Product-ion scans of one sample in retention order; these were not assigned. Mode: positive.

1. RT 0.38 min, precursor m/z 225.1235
mz = [55.0548, 58.0656, 74.0967, 83.0606, 90.9769, 100.0758, 122.0968, 128.0710, 153.1027, 225.1234]
ab = [0.07, 0.44, 0.19, 1.00, 0.07, 0.07, 0.07, 0.08, 0.08, 0.66]

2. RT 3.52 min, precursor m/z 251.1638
mz = [59.0496, 85.0648, 93.0699, 99.0440, 123.0805, 125.0964, 133.1014, 169.1226, 175.1118, 251.1626]
ab = [0.40, 0.34, 0.48, 0.35, 0.34, 0.37, 0.43, 0.54, 0.32, 1.00]

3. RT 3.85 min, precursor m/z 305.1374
mz = [90.9767, 97.0648, 105.0336, 137.0600, 145.0286, 146.0319, 177.0548, 178.0582, 221.0661]
ab = [0.15, 0.02, 0.02, 0.02, 0.25, 0.03, 1.00, 0.11, 0.03]

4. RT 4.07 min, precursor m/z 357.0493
mz = [73.0471, 90.9767, 91.0574, 92.0570, 93.0366, 220.9348, 288.9219, 324.9866, 341.0183, 342.9969]
ab = [0.66, 0.20, 1.00, 0.05, 0.04, 0.13, 0.04, 0.07, 0.04, 0.12]

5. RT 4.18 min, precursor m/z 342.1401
mz = [75.0263, 90.9767, 117.0368, 131.0526, 135.0475, 191.0561, 191.0739, 233.0841, 234.0865, 301.0753]
ab = [0.09, 0.08, 0.43, 0.28, 0.88, 0.11, 0.27, 1.00, 0.08, 0.18]

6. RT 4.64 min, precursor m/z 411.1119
mz = [80.9482, 89.0598, 90.9766, 195.1232, 411.1118]
ab = [0.01, 0.01, 0.01, 0.01, 1.00]

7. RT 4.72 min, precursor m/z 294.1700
mz = [80.9481, 90.9767, 99.0441, 119.0858, 123.0417, 123.0806, 149.0237, 157.0494, 158.9642, 226.9517]
ab = [0.12, 1.00, 0.03, 0.03, 0.03, 0.05, 0.07, 0.03, 0.44, 0.10]

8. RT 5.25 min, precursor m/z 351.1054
mz = [59.0496, 80.9480, 80.9872, 90.9767, 158.9641, 216.9230, 226.9520, 295.9498, 314.9284, 351.1058]
ab = [0.08, 1.00, 0.06, 0.98, 0.22, 0.11, 0.09, 0.08, 0.08, 0.47]

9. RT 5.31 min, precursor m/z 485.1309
mz = [53.9030, 64.9778, 89.0597, 90.9767, 220.9348, 260.9830, 265.1756, 270.1197, 368.6846, 485.1305]
ab = [0.06, 0.04, 0.07, 0.04, 0.04, 0.04, 0.04, 0.04, 0.04, 1.00]

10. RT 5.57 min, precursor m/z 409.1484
mz = [80.9480, 90.9767, 94.9280, 197.9489, 216.9225, 228.0321, 335.3657, 360.0559, 409.1505]
ab = [0.16, 0.34, 0.06, 0.06, 0.08, 0.07, 0.07, 0.06, 1.00]

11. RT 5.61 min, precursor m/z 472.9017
mz = [64.9778, 74.0967, 90.9767, 91.8882, 113.1108, 158.9636, 200.9528, 266.9200, 277.7641, 345.2305]
ab = [1.00, 0.04, 0.11, 0.07, 0.04, 0.06, 0.73, 0.04, 0.04, 0.03]

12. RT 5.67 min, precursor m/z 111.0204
mz = [55.0547, 56.9653, 72.9374, 77.9989, 87.0041, 88.0043, 89.0021, 96.0094, 97.0096, 98.0074]
ab = [0.02, 0.02, 0.04, 0.13, 1.00, 0.43, 0.17, 0.09, 0.19, 0.06]

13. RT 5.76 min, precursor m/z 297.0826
mz = [73.0471, 91.0574, 225.0431, 265.0198, 266.9992, 281.0510, 282.0515, 283.0306, 284.0307, 285.0277]
ab = [0.22, 0.27, 0.12, 0.08, 0.26, 0.72, 0.17, 1.00, 0.26, 0.08]

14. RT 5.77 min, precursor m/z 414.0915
mz = [64.9778, 90.9766, 119.0857, 179.1374, 187.0861, 243.1540, 256.9479, 261.7397, 278.8933, 414.0915]
ab = [0.18, 0.22, 0.12, 0.05, 0.05, 0.05, 0.05, 0.05, 0.06, 1.00]

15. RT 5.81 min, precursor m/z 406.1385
mz = [149.0450, 167.0556, 223.0637, 224.0637, 225.0429, 226.0427, 227.0222, 297.0822, 299.0618, 300.0618]
ab = [0.37, 0.52, 1.00, 0.15, 0.91, 0.11, 0.18, 0.10, 0.52, 0.14]

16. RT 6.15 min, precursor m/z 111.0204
mz = [69.0702, 70.0654, 72.9374, 77.9989, 87.0041, 88.0043, 89.0020, 96.0094, 97.0096, 98.0074]
ab = [0.04, 0.04, 0.04, 0.11, 1.00, 0.89, 0.35, 0.05, 0.38, 0.11]

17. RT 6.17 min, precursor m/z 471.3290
mz = [64.9778, 89.0598, 90.9766, 91.8885, 132.9871, 158.9641, 200.9526, 236.7938, 336.9276, 471.3297]
ab = [1.00, 0.04, 0.10, 0.04, 0.03, 0.07, 0.82, 0.03, 0.03, 0.28]

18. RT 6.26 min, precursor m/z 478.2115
mz = [59.0496, 91.0574, 105.0336, 117.0912, 163.0754, 164.0786, 223.0637, 225.0430, 239.1284, 355.0705]
ab = [0.15, 0.06, 0.31, 0.03, 1.00, 0.08, 0.17, 0.12, 0.04, 0.04]

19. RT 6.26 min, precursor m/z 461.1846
mz = [59.0496, 90.9767, 105.0336, 117.0910, 119.0857, 120.9872, 163.0753, 164.0789, 223.0636, 225.0428]
ab = [0.17, 0.04, 0.33, 0.04, 0.03, 0.03, 1.00, 0.10, 0.11, 0.11]

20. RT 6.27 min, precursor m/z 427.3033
mz = [91.8887, 108.0841, 120.0623, 123.0414, 123.8632, 124.8625, 221.0983, 366.2681, 427.3032]
ab = [0.11, 0.06, 0.05, 0.07, 0.05, 0.04, 0.05, 0.05, 1.00]

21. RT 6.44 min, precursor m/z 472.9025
mz = [64.9778, 90.9766, 91.8880, 184.8891, 200.9527, 246.7608, 306.7811, 347.0207, 349.1613, 350.1244]
ab = [1.00, 0.11, 0.07, 0.04, 0.64, 0.03, 0.03, 0.04, 0.03, 0.03]

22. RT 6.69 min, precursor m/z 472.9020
mz = [64.9778, 90.9767, 91.8888, 94.0033, 135.0033, 158.9638, 184.8895, 200.9529, 363.3773, 385.9607]
ab = [1.00, 0.10, 0.06, 0.03, 0.05, 0.04, 0.04, 0.78, 0.03, 0.04]

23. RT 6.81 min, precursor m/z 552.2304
mz = [59.0496, 64.9778, 105.0336, 117.0912, 163.0754, 164.0790, 239.1280, 281.0511, 299.0615, 300.0618]
ab = [0.13, 0.05, 0.32, 0.03, 1.00, 0.12, 0.03, 0.03, 0.17, 0.05]

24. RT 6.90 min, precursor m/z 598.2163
mz = [73.0471, 90.9767, 91.0575, 105.0337, 149.0599, 200.9528, 226.9519, 285.0095, 355.0703, 356.0703]
ab = [0.55, 0.20, 0.68, 0.18, 1.00, 0.17, 0.17, 0.47, 0.52, 0.16]

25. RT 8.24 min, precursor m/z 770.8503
mz = [90.9766, 158.9641, 226.9515, 227.9548, 294.9388, 362.9262, 430.9143]
ab = [0.52, 0.59, 1.00, 0.04, 0.03, 0.12, 0.04]

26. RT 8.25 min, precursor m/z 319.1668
mz = [90.9766, 182.8949, 184.8893, 213.1138, 237.1139, 252.8764, 319.1665]
ab = [0.03, 0.02, 0.48, 0.01, 0.01, 0.06, 1.00]

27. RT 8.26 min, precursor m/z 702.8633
mz = [90.9767, 158.9641, 226.9515, 227.9547, 294.9387, 362.9265]
ab = [0.58, 0.67, 1.00, 0.03, 0.04, 0.09]

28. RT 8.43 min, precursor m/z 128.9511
mz = [77.9989, 84.0445, 86.0065, 87.0041, 96.0093, 111.9685, 112.9669, 113.9638]
ab = [0.22, 0.02, 0.06, 1.00, 0.05, 0.05, 0.06, 0.68]

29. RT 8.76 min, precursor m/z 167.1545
mz = [84.9598, 102.9703, 109.0650, 120.9811, 125.9865, 128.0197, 143.9970, 146.0302, 167.1544]
ab = [1.00, 0.14, 0.02, 0.03, 0.04, 0.02, 0.05, 0.03, 0.13]

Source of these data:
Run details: a blank or control run
Repository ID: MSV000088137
